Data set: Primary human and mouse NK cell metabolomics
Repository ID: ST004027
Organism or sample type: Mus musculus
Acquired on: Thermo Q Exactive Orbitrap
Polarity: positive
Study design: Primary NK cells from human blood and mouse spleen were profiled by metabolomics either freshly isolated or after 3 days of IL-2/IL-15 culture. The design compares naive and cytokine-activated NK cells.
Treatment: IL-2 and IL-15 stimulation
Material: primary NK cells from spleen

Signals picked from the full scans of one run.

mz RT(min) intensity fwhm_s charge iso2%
153.128 13.32 2.2e3 67 - -
290.269 13.32 2.1e3 33 - -
315.180 13.32 2.0e3 17 - -
225.112 13.32 1.9e3 55 - -
212.081 13.36 3.9e3 75 - -
275.091 13.36 3.6e3 57 - -
203.184 13.36 3.3e3 497 - -
224.186 13.36 2.9e3 620 - -
271.154 13.36 2.3e3 103 - -
280.175 13.36 2.2e3 203 - -
225.123 13.36 2.2e3 15 - -
344.206 13.36 2.0e3 72 - -
167.082 13.36 2.0e3 50 - -
364.233 13.40 3.2e3 85 - -
452.322 13.40 2.4e3 324 - -
133.101 13.40 2.3e3 115 - -
131.118 13.40 2.2e3 58 - -
208.134 13.40 1.8e3 50 - -
99.092 13.40 1.6e3 25 - -
192.102 13.44 5.2e3 185 - -
429.279 13.44 3.1e3 230 - -
269.175 13.44 2.9e3 37 - -
365.207 13.44 2.8e3 506 - -
245.138 13.44 2.8e3 77 - -
231.159 13.44 2.7e3 293 - -
90.056 13.44 2.7e3 241 - -
158.097 13.44 2.0e3 40 - -
200.165 13.44 1.6e3 32 - -
401.247 13.48 2.7e3 65 - -
338.217 13.48 2.4e3 63 - -
116.082 13.48 2.1e3 75 - -
95.025 13.48 2.0e3 25 - -
140.021 13.48 1.9e3 60 - -
300.217 13.48 1.6e3 23 - -
125.038 13.52 7.8e3 522 - -
167.143 13.52 2.9e3 452 - -
143.118 13.52 2.7e3 115 - -
269.138 13.52 2.6e3 28 - -
255.123 13.52 2.3e3 32 - -
316.212 13.52 2.3e3 25 - -
